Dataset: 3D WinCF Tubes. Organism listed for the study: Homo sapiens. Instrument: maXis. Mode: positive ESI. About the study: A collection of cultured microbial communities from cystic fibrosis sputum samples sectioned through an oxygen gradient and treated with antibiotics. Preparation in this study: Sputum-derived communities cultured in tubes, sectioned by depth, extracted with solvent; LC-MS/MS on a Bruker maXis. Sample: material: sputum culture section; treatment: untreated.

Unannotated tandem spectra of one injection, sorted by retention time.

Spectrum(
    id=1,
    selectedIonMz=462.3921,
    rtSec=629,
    mz=[462.3928, 420.3409, 421.3513, 239.1504, 375.3510, 149.0551, 200.9533, 125.0533, 322.1638, 283.0953, 218.0266, 267.2744, 280.1329, 364.3066, 296.2834, 308.2621, 420.3985, 91.0467, 341.3702, 200.2578, 445.5122, 121.0619, 437.2429, 154.0869, 423.8293],
    ab=[999, 335, 173, 151, 139, 120, 115, 113, 104, 95, 87, 87, 86, 80, 73, 71, 71, 67, 62, 58, 57, 46, 46, 44, 42]
)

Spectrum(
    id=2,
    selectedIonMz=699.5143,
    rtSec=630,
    mz=[184.0727, 260.1636, 261.1646, 99.0792, 699.5142, 215.1648, 233.1707, 157.1223, 315.2929, 696.4800, 562.4863, 115.0766, 697.4931, 159.1396, 264.1796, 293.2016, 101.0958, 258.1456, 290.7298, 119.0926, 696.5318, 170.1241, 229.1463, 321.2296, 177.1153, 330.2529, 429.3064, 254.1978],
    ab=[999, 710, 220, 216, 213, 149, 145, 141, 106, 104, 101, 100, 95, 91, 91, 91, 90, 86, 86, 85, 84, 83, 80, 80, 78, 78, 78, 76]
)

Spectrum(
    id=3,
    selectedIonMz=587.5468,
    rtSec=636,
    mz=[587.5464, 585.4629, 313.2746, 469.5333, 108.9935, 177.1091, 584.5978, 93.8755, 93.0682, 260.1617, 403.2248, 120.9849, 263.1877, 389.2448, 339.2812, 355.3647, 153.0444, 175.1278, 419.1224, 380.3539, 466.3983, 544.4111, 222.2288, 545.3626, 585.5071, 430.2942, 570.5580, 549.4152],
    ab=[999, 287, 183, 142, 140, 140, 138, 136, 131, 129, 129, 127, 127, 127, 124, 122, 120, 118, 118, 115, 111, 111, 108, 108, 108, 106, 106, 104]
)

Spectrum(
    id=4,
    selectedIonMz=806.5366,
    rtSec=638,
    mz=[738.5490, 739.5475, 87.0404, 117.0889, 233.1698, 184.0723, 146.9790, 175.1297, 145.0788, 740.5317, 186.1237, 158.1302, 216.1633, 115.0710, 154.0718, 155.1818, 661.5614, 740.5660, 185.0786, 188.1281, 626.5422, 132.0327, 524.4718, 99.0829, 506.3120, 203.1275, 565.4135, 671.4769],
    ab=[999, 405, 367, 347, 347, 287, 250, 175, 159, 155, 149, 147, 142, 136, 134, 134, 130, 128, 122, 122, 122, 120, 118, 116, 116, 114, 109, 109]
)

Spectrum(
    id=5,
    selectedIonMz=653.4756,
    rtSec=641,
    mz=[653.4764, 317.2093, 650.4633, 215.1416, 109.1038, 94.0163, 111.1126, 260.1622, 373.2544, 309.2713, 354.2943, 651.5040, 341.3055, 383.2757, 151.0689, 338.2753, 649.5001, 151.1544, 558.4490, 282.2827, 617.5240, 650.5128, 115.0820, 553.3074, 167.1062, 215.1212, 251.2458, 605.5829],
    ab=[999, 206, 176, 157, 142, 115, 112, 110, 104, 101, 99, 99, 98, 96, 95, 95, 93, 92, 90, 89, 89, 89, 87, 87, 84, 82, 82, 81]
)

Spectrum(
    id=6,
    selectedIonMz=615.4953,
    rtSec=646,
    mz=[615.4927, 613.4370, 118.0966, 304.2992, 363.3356, 494.1966, 87.0406, 266.3000, 133.0844, 227.1969, 608.7034, 267.1279, 549.4053, 553.4385, 613.5637, 203.1912, 390.2622, 415.2700, 613.5026, 223.1579, 295.8898, 507.4583, 211.2060, 141.0659, 353.4007, 519.4220, 179.1099, 251.1293],
    ab=[999, 266, 204, 196, 190, 179, 171, 165, 162, 162, 154, 151, 151, 151, 151, 148, 148, 148, 148, 145, 143, 143, 140, 137, 137, 137, 134, 134]
)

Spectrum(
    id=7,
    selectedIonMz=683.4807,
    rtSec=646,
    mz=[615.4983, 616.5025, 681.5231, 617.5112, 137.1294, 137.1550, 164.0953, 309.3168, 495.2609, 351.2626, 679.4910, 263.1690, 117.0877, 680.4948, 681.4097, 385.2360, 136.1000, 514.8020, 206.1033, 359.2396, 249.2113, 301.2077, 496.2670, 150.1370, 255.1525, 400.2413, 551.3325, 556.2434],
    ab=[999, 593, 181, 160, 134, 128, 126, 126, 126, 124, 124, 120, 116, 110, 110, 108, 106, 106, 104, 104, 102, 102, 102, 100, 100, 100, 100, 100]
)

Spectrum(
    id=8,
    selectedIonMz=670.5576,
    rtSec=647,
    mz=[227.1216, 351.2559, 341.3023, 667.6864, 439.3847, 615.4747, 339.2917, 511.3997, 80.9453, 87.0399, 635.5115, 111.1168, 135.1162, 76.9738, 108.0784, 277.2135, 115.0765, 333.1984, 516.0206, 244.1688, 186.1429, 341.2493, 227.9917, 385.2438, 633.5170, 85.0997, 301.2173, 519.4255],
    ab=[999, 961, 611, 507, 450, 445, 421, 417, 398, 393, 388, 383, 374, 365, 365, 350, 331, 331, 331, 322, 317, 317, 308, 303, 303, 298, 298, 298]
)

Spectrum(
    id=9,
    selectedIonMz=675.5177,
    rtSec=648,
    mz=[675.5189, 673.5043, 672.4937, 615.4973, 80.9455, 351.2631, 83.0854, 333.2059, 616.4908, 277.2188, 375.2451, 99.0762, 671.6021, 320.3004, 605.4692, 322.3102, 301.2177, 93.0667, 469.2809, 615.2300, 336.2336, 368.4009, 404.1688, 229.1290, 337.2967, 621.4437, 151.1082, 171.1342],
    ab=[999, 232, 180, 148, 122, 122, 100, 100, 97, 94, 90, 88, 86, 80, 79, 76, 75, 74, 74, 73, 71, 71, 70, 69, 69, 69, 68, 68]
)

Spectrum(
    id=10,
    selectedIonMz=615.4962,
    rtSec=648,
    mz=[615.4955, 115.0852, 81.0700, 116.0683, 363.3057, 405.2846, 133.0905, 323.1244, 245.1144, 137.0365, 312.2541, 230.0498, 462.1637, 360.0657, 281.2120, 577.5568, 285.2401, 125.0956, 136.0817, 576.5248, 93.0782, 259.2053, 281.2387, 330.3000, 77.0350, 121.1013, 191.1039, 193.1153],
    ab=[999, 307, 247, 196, 184, 184, 165, 162, 157, 155, 155, 150, 150, 138, 135, 135, 133, 131, 131, 131, 128, 128, 128, 128, 123, 123, 123, 121]
)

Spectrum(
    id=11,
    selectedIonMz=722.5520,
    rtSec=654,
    mz=[722.5500, 605.5482, 87.0434, 126.8846, 577.5048, 253.1331, 184.0718, 627.5284, 502.4938, 575.4925, 221.2075, 282.0650, 457.1241, 615.4594, 109.1097, 577.4446, 239.1649, 720.6036, 185.0780, 428.2634, 269.1747, 567.3145, 577.8077, 645.4762, 173.1497, 335.2960, 328.0877, 623.3746],
    ab=[999, 172, 159, 112, 109, 101, 94, 94, 89, 87, 83, 83, 83, 83, 82, 82, 81, 81, 77, 77, 74, 74, 74, 74, 73, 73, 71, 71]
)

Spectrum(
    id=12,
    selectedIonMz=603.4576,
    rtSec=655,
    mz=[603.4584, 601.5247, 285.2380, 601.4630, 389.4335, 208.1057, 95.0794, 292.2013, 177.1199, 322.3344, 567.5014, 311.1898, 201.9715, 213.1807, 300.2551, 121.0988, 288.1915, 153.1306, 438.1778, 219.1695, 321.2325, 169.1553, 243.2778, 289.1913, 319.2179, 326.2831, 479.3543, 493.3479],
    ab=[999, 314, 273, 214, 164, 159, 148, 148, 141, 141, 141, 139, 134, 134, 134, 132, 130, 127, 125, 123, 121, 118, 118, 116, 116, 116, 116, 116]
)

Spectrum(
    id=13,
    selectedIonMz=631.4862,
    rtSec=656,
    mz=[629.4747, 631.4883, 429.3285, 104.9984, 128.1150, 277.2195, 263.2396, 311.2705, 271.2011, 628.4510, 102.0614, 141.0893, 313.2643, 570.4969, 163.1466, 347.2314, 359.7933, 373.2157, 317.2012, 601.5143, 181.0491, 447.3888, 628.4045, 165.8313, 375.2346, 131.0273, 233.1744, 319.2219],
    ab=[999, 866, 246, 191, 191, 188, 185, 183, 170, 164, 162, 159, 159, 159, 156, 156, 156, 156, 154, 154, 151, 148, 148, 146, 146, 143, 140, 140]
)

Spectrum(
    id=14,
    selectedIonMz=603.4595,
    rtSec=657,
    mz=[603.4596, 601.5230, 314.2805, 319.2194, 557.5010, 225.2834, 291.1913, 480.7969, 240.1844, 263.1661, 473.3005, 240.2368, 284.1665, 320.2235, 237.2174, 520.3773, 166.1210, 567.4679, 163.1170, 464.1913, 521.9081, 162.8778, 301.2071, 397.3515, 548.4555, 211.2032, 285.2365, 564.9608],
    ab=[999, 219, 162, 162, 154, 147, 119, 112, 109, 104, 102, 97, 97, 97, 95, 95, 90, 90, 87, 87, 87, 84, 84, 82, 82, 80, 80, 79]
)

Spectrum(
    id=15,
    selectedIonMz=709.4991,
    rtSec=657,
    mz=[641.5099, 575.5025, 164.0082, 642.5142, 576.5086, 184.0758, 144.0734, 341.3038, 327.2274, 571.4681, 571.5165, 641.5994, 263.2498, 260.1609, 313.2962, 577.5024, 707.5097, 141.1651, 549.4789, 550.4861, 120.9635, 111.1135, 287.2613, 700.5931, 706.5093, 90.9758, 202.1131, 433.1661],
    ab=[999, 694, 360, 342, 222, 205, 159, 143, 138, 108, 107, 104, 103, 102, 102, 100, 100, 99, 99, 98, 97, 91, 89, 89, 87, 85, 83, 83]
)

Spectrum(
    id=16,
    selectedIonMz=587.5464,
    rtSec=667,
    mz=[587.5487, 585.5143, 243.2089, 261.2155, 142.0098, 218.0884, 338.3036, 225.1315, 313.2763, 355.0288, 585.3292, 259.1920, 529.7584, 322.1925, 107.0826, 159.1204, 204.2470, 372.2380, 392.2367, 85.0961, 130.0827, 154.1216, 310.1885, 336.2300, 521.4001, 133.0984, 250.1761, 515.5292],
    ab=[999, 137, 105, 94, 85, 74, 72, 67, 66, 66, 65, 64, 64, 63, 62, 61, 61, 61, 61, 60, 60, 60, 59, 59, 59, 58, 58, 58]
)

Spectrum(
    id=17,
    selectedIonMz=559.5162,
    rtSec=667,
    mz=[559.5151, 264.2702, 168.0407, 515.3263, 557.4921, 87.0419, 269.2476, 276.1526, 193.1955, 296.2083, 380.3902, 185.1464, 450.3846, 174.0515, 249.0234, 519.4088, 389.9761, 265.2698, 304.1922, 196.0464, 445.3950, 472.1405, 135.0701, 235.0853, 516.3646, 205.1971, 285.1361, 410.2262],
    ab=[999, 151, 143, 143, 133, 125, 125, 125, 111, 111, 103, 100, 97, 96, 96, 96, 94, 92, 92, 90, 84, 84, 82, 82, 82, 80, 80, 78]
)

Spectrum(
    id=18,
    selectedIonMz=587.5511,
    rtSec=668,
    mz=[587.5496, 313.2718, 261.2208, 585.5958, 585.5152, 257.2472, 80.9485, 584.5689, 133.0816, 426.1952, 87.0421, 211.0797, 422.9551, 187.1485, 545.3563, 447.2075, 226.9462, 312.2618, 585.4542, 259.1478, 451.3650, 131.0666, 181.0741, 413.2161, 335.2582, 508.3383, 259.0870, 479.4176],
    ab=[999, 240, 110, 90, 88, 77, 73, 73, 71, 68, 66, 66, 64, 63, 63, 62, 61, 61, 61, 60, 60, 58, 57, 57, 56, 56, 54, 53]
)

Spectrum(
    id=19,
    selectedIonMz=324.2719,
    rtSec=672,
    mz=[324.2705, 112.0193, 99.0150, 225.0804, 100.0192, 136.0792, 129.0664, 126.0444, 148.0809, 183.0906, 226.0836, 307.3097, 96.0512, 322.1884, 124.0216, 252.1795, 143.0728, 261.1862, 196.0712, 128.1556, 226.1554],
    ab=[999, 384, 245, 143, 121, 121, 118, 116, 116, 108, 104, 104, 98, 98, 92, 86, 82, 69, 61, 57, 49]
)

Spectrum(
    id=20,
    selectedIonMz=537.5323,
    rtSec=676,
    mz=[282.2796, 281.2910, 283.2811, 234.2285, 300.3234, 310.3048, 535.3527, 105.0796, 117.1476, 226.0261, 359.1782, 127.1490, 208.0852, 495.3889, 250.2441, 300.2993, 353.0980, 450.4120, 225.1185, 339.3376, 217.1929, 311.0770, 518.4513, 173.0346, 195.0975, 515.3282, 284.2820, 207.1299],
    ab=[999, 321, 238, 139, 139, 139, 136, 134, 132, 132, 130, 125, 120, 118, 113, 109, 109, 109, 106, 106, 104, 104, 104, 102, 99, 99, 95, 92]
)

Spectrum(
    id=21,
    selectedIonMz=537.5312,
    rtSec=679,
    mz=[282.2804, 283.2853, 281.2889, 299.3025, 264.2644, 163.0727, 249.2483, 254.2539, 284.2829, 83.0778, 144.0729, 477.0495, 145.1031, 395.1855, 209.1850, 415.2323, 188.0648, 500.2681, 229.1181, 504.4520, 295.1576, 296.1762, 297.2858, 203.1765, 213.1078, 499.2682, 242.2522, 199.1137],
    ab=[999, 302, 287, 230, 195, 163, 158, 141, 133, 130, 130, 128, 122, 120, 119, 117, 115, 113, 111, 109, 107, 107, 107, 106, 106, 106, 104, 98]
)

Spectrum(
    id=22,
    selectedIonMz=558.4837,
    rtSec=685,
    mz=[558.4862, 556.4552, 417.3572, 257.9129, 555.3808, 133.0834, 540.3194, 157.1270, 316.1578, 458.3911, 555.4450, 506.2094, 322.3541, 105.0636, 288.2002, 302.8513, 323.3526, 514.4163, 210.0749, 401.3348, 416.3538, 227.1309, 235.1641, 276.1606, 384.3116, 487.0850, 101.0557, 387.2322],
    ab=[999, 288, 274, 254, 230, 227, 224, 220, 220, 220, 210, 207, 200, 193, 190, 186, 183, 183, 180, 176, 176, 173, 166, 166, 166, 166, 163, 163]
)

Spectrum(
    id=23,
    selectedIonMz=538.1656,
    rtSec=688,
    mz=[264.2677, 262.2510, 282.2773, 265.2727, 299.0623, 280.2575, 281.0478, 149.0441, 300.0591, 263.2524, 415.0289, 239.0925, 236.2351, 250.2500, 283.2844, 282.0545, 223.0649, 344.9742, 252.2634, 147.0636, 324.2819, 417.0487, 430.4003, 359.0299, 519.5058, 281.2969, 114.0404, 326.9626],
    ab=[999, 952, 873, 431, 361, 306, 299, 250, 250, 245, 238, 220, 198, 170, 163, 153, 149, 149, 148, 143, 143, 143, 136, 134, 131, 126, 124, 123]
)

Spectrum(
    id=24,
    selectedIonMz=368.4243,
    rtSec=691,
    mz=[368.4268, 324.3216, 165.0186, 366.2330, 162.9896, 165.0927, 325.3275, 93.0667, 81.0682, 188.7997, 101.0599, 124.0749, 147.1126, 259.0896, 324.1687, 191.2358, 366.4080, 309.1424, 189.0866],
    ab=[999, 278, 177, 165, 147, 145, 145, 138, 135, 135, 126, 124, 115, 106, 99, 90, 73, 69, 55]
)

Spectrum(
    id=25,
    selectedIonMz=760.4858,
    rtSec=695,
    mz=[760.4874, 184.0725, 633.5057, 167.9736, 195.2341, 185.0803, 261.1700, 115.0743, 657.5132, 641.4958, 81.0627, 499.3912, 371.2828, 239.2330, 484.2942, 552.1623, 580.4594, 167.0933, 758.5174, 99.0751, 117.0941, 258.1492, 507.2744, 205.1966, 503.3509, 592.6690, 742.6200, 756.7102],
    ab=[999, 595, 265, 181, 156, 129, 129, 120, 120, 116, 114, 114, 112, 111, 109, 109, 109, 105, 105, 103, 102, 102, 102, 100, 100, 100, 100, 100]
)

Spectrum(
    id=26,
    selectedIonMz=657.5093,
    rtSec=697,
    mz=[657.5072, 655.4884, 339.2907, 317.2044, 586.5087, 143.0873, 161.1169, 601.5189, 95.0855, 341.3038, 654.5610, 521.4636, 604.5181, 229.1412, 321.2334, 91.0525, 80.0565, 337.9637, 613.5222, 311.2783, 375.2318, 481.4366, 260.1563, 125.0423, 143.9733, 180.1440, 213.1029, 617.6536],
    ab=[999, 468, 189, 144, 128, 105, 105, 105, 102, 98, 98, 91, 91, 88, 86, 84, 80, 80, 80, 79, 79, 78, 76, 75, 75, 75, 75, 75]
)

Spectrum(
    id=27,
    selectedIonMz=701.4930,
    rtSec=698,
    mz=[184.0717, 633.5081, 632.4895, 87.0419, 119.0832, 631.4910, 633.5706, 634.4985, 561.4929, 260.1581, 86.1059, 171.1421, 669.5276, 111.0856, 205.1059, 259.1537, 266.2517, 133.0997, 353.2219, 271.1560, 325.2112, 538.2615, 643.4654, 574.8228, 220.1099, 541.4764, 585.0244, 197.1084],
    ab=[999, 712, 459, 420, 295, 295, 261, 261, 203, 189, 186, 175, 173, 167, 167, 164, 164, 161, 159, 153, 153, 153, 153, 150, 147, 145, 142, 139]
)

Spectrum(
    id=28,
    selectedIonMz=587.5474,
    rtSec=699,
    mz=[587.5499, 584.5048, 585.5016, 147.1195, 94.0799, 474.3336, 257.2300, 443.2693, 322.3059, 87.0398, 182.9372, 474.2962, 230.9426, 531.3872, 194.0664, 546.3616, 293.1602, 299.2501, 554.8279, 350.3724, 521.4079, 585.4460, 158.9624, 233.0167, 308.3244, 388.3203, 584.6094, 247.1473],
    ab=[999, 339, 195, 133, 115, 108, 105, 105, 103, 100, 100, 97, 93, 93, 92, 92, 90, 88, 82, 80, 80, 80, 77, 77, 77, 77, 77, 75]
)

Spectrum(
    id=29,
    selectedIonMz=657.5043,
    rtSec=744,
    mz=[657.5050, 317.2071, 587.4665, 318.2087, 590.5454, 361.2688, 131.0840, 121.1030, 409.3595, 290.2027, 597.6002, 193.1588, 642.2231, 572.3163, 285.2587, 319.2116, 111.1145, 344.9713, 570.5629, 602.5331, 175.1436, 158.9586, 588.1373, 270.2686, 263.2294, 619.2333, 655.5410, 373.2355],
    ab=[999, 187, 150, 119, 119, 96, 95, 92, 88, 87, 86, 82, 82, 81, 78, 78, 77, 77, 71, 69, 67, 66, 66, 64, 62, 61, 61, 59]
)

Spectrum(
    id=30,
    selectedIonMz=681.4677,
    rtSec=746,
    mz=[613.4764, 614.4832, 615.4859, 607.3854, 551.3245, 441.3497, 663.4526, 175.1699, 614.6017, 117.0921, 552.3262, 248.8688, 330.9133, 238.9898, 616.4858, 678.4327, 133.0798, 400.9327, 495.2639, 322.1984, 535.4360, 255.1541, 277.2183, 513.0207, 291.0804, 613.7790, 608.3860, 351.2543],
    ab=[999, 628, 194, 179, 162, 143, 138, 136, 136, 132, 130, 124, 124, 121, 121, 121, 117, 117, 117, 115, 115, 113, 113, 113, 111, 111, 109, 107]
)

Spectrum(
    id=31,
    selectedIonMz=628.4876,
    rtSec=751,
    mz=[560.5021, 561.5022, 313.2703, 562.4999, 575.4950, 355.2853, 563.3546, 594.5105, 482.1746, 626.5250, 263.2363, 109.0996, 274.9593, 369.3241, 89.0544, 390.2304, 149.0913, 279.2380, 352.3000, 561.4485, 588.5382, 95.0838, 356.2914, 367.2715, 162.9943, 341.3094, 314.2723, 97.1003],
    ab=[999, 471, 293, 143, 105, 90, 81, 79, 75, 74, 69, 65, 65, 65, 62, 62, 60, 60, 59, 59, 59, 58, 58, 58, 57, 57, 56, 53]
)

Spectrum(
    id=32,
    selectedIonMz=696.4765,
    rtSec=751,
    mz=[560.5000, 561.5001, 562.5025, 124.0879, 469.1808, 694.6230, 204.0875, 425.8117, 172.0896, 119.0880, 313.2800, 692.5280, 89.0601, 87.0398, 383.3028, 639.5082, 693.5396, 560.4235, 662.5180, 693.6302, 419.4811, 560.0283, 561.5630, 657.5844, 630.4595, 203.1174, 511.4422, 604.3847],
    ab=[999, 525, 206, 165, 154, 154, 141, 137, 135, 124, 124, 124, 119, 117, 117, 117, 117, 113, 111, 111, 106, 106, 106, 100, 98, 96, 93, 93]
)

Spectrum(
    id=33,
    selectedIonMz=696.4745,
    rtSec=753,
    mz=[560.5026, 561.5065, 694.6262, 562.5023, 633.5043, 233.1753, 180.0634, 175.1279, 385.2299, 125.9683, 197.1329, 639.4875, 282.2857, 177.1198, 134.9981, 283.1548, 299.7453, 551.5013, 564.4493, 621.1000, 560.7055, 133.0832, 383.3258, 562.4438, 367.2942, 693.5532, 120.9627, 219.9588],
    ab=[999, 367, 148, 108, 84, 71, 67, 62, 61, 60, 59, 59, 57, 56, 55, 55, 54, 54, 54, 53, 52, 51, 51, 51, 49, 49, 48, 48]
)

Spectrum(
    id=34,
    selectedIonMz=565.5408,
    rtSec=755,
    mz=[264.2673, 265.2682, 562.5022, 282.2769, 283.2841, 310.3105, 561.4974, 563.5120, 252.2654, 91.0539, 264.3239, 281.2941, 311.3119, 503.2247, 253.2721, 561.5853, 217.0142, 530.4150, 96.8925, 107.0944, 284.2928, 547.5128, 176.1050, 254.2824, 306.2781, 87.0433, 449.6993, 546.5472],
    ab=[999, 359, 154, 138, 115, 77, 73, 69, 68, 62, 54, 51, 51, 50, 49, 49, 48, 48, 47, 47, 46, 45, 44, 44, 44, 42, 41, 41]
)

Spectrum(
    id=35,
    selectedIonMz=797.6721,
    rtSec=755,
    mz=[260.1618, 261.1669, 560.5010, 561.4965, 604.7206, 262.1662, 264.2711, 793.4896, 664.4982, 663.4988, 173.1287, 259.8345, 625.3323, 795.5142, 782.6298, 95.0579, 265.0419, 261.0472, 565.1099, 398.3531, 364.7378, 728.5676, 210.1579, 206.8968, 560.5917, 260.0076, 260.2160, 333.1843],
    ab=[999, 157, 153, 84, 68, 64, 62, 56, 54, 54, 53, 53, 50, 50, 49, 47, 47, 46, 46, 45, 45, 45, 44, 42, 41, 41, 41, 41]
)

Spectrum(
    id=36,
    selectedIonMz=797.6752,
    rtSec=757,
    mz=[260.1633, 261.1620, 261.1828, 561.5021, 560.5018, 262.1750, 664.5127, 663.4926, 147.0106, 734.4545, 191.9971, 158.0173, 323.2121, 357.1200, 129.0862, 195.0085, 265.2715, 240.2880, 166.0869, 264.2979, 662.8230, 334.3171, 457.2681, 258.1419, 181.9431, 264.2723, 415.2278, 462.2253],
    ab=[999, 236, 151, 148, 135, 117, 91, 88, 86, 79, 78, 71, 71, 71, 69, 68, 68, 64, 63, 63, 61, 60, 57, 55, 54, 54, 54, 54]
)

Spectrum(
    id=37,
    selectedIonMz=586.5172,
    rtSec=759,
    mz=[586.5156, 584.5449, 161.0814, 264.2749, 162.9971, 513.6257, 268.2729, 235.0150, 303.2149, 267.1800, 311.2464, 390.3421, 503.2444, 583.4188, 277.2422, 301.2036, 302.2119, 483.7917, 393.1700, 487.4980, 429.2774, 421.1609, 485.2576, 570.4883, 289.2492, 440.9585, 543.9998, 584.5010],
    ab=[999, 118, 99, 99, 95, 85, 83, 80, 79, 75, 75, 73, 73, 73, 72, 69, 67, 67, 66, 65, 63, 59, 59, 59, 57, 57, 57, 56]
)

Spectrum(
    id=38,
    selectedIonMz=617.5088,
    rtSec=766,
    mz=[617.5131, 561.4932, 560.5058, 615.4846, 508.9407, 183.1387, 448.3519, 85.0995, 615.5734, 338.3647, 151.1102, 239.2512, 348.9855, 574.4634, 295.1852, 351.3067, 448.2930, 221.1367, 90.9725, 95.0813, 133.0855, 185.1241, 236.1678, 205.9117, 519.2625, 575.2927, 575.3356, 289.1539],
    ab=[999, 205, 178, 148, 133, 128, 128, 118, 117, 109, 107, 107, 105, 105, 104, 104, 104, 98, 96, 96, 89, 87, 87, 83, 83, 83, 83, 81]
)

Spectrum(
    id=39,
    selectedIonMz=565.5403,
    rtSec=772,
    mz=[264.2654, 265.2718, 282.2789, 262.2513, 309.3310, 155.9455, 82.0609, 96.0746, 199.1282, 299.3102, 250.2530, 264.2019, 237.1100, 109.0996, 190.1783, 336.1783, 327.3419, 283.2793, 563.5298, 197.1108, 252.2671, 504.2657, 255.1683, 502.4593, 562.3408, 280.2756, 185.0273, 229.1006],
    ab=[999, 490, 332, 283, 175, 165, 137, 135, 135, 129, 125, 125, 123, 121, 117, 115, 113, 111, 111, 109, 109, 109, 107, 107, 102, 96, 92, 90]
)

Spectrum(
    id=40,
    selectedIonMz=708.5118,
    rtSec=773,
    mz=[551.3274, 663.4522, 607.3917, 495.2682, 664.4553, 608.3912, 552.3328, 496.2630, 609.3975, 639.4888, 549.4884, 665.4545, 439.1969, 664.5535, 113.8767, 186.0829, 552.2816, 533.4970, 233.1744, 645.5478, 563.3684, 383.1586, 307.1003, 551.4337, 182.9667, 385.2510, 183.8201, 523.3250],
    ab=[999, 940, 831, 656, 619, 454, 303, 206, 172, 144, 141, 139, 125, 125, 106, 106, 98, 95, 87, 86, 85, 82, 80, 80, 79, 79, 77, 77]
)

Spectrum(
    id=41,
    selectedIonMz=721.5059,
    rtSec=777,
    mz=[685.4338, 607.4042, 663.4503, 551.3284, 686.4382, 495.2766, 721.5005, 599.4288, 666.4553, 303.2314, 664.4395, 683.4543],
    ab=[999, 137, 134, 120, 113, 74, 70, 57, 43, 43, 41, 41]
)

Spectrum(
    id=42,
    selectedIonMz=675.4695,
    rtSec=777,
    mz=[551.3265, 607.3890, 495.2631, 663.4551, 608.3925, 552.3330, 439.2069, 664.4545, 551.4349, 254.1590, 409.4078, 363.1681, 423.8525, 336.9509, 93.0663, 283.2884, 188.0677, 445.9179, 399.2190, 480.7040, 545.3624, 250.1406, 633.5372, 282.2187, 663.5332, 433.5001, 476.4855, 592.3583],
    ab=[999, 866, 760, 636, 201, 153, 145, 115, 102, 74, 73, 70, 69, 67, 66, 65, 64, 64, 63, 62, 62, 61, 60, 59, 58, 56, 56, 55]
)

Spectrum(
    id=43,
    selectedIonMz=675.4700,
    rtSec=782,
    mz=[495.2650, 607.3888, 551.3297, 663.4500, 551.4181, 608.4904, 673.5510, 496.2672, 439.2088, 274.8696, 641.5321, 292.2649, 604.6226, 80.9463, 157.1115, 340.1912, 310.2779, 235.1298, 497.9494, 233.1708, 672.6089, 552.1372, 673.4547, 632.5759, 631.4015, 617.5149, 552.3336, 413.2252],
    ab=[999, 684, 520, 448, 151, 142, 142, 118, 115, 102, 102, 100, 96, 95, 95, 95, 93, 89, 89, 84, 84, 80, 80, 78, 76, 75, 73, 71]
)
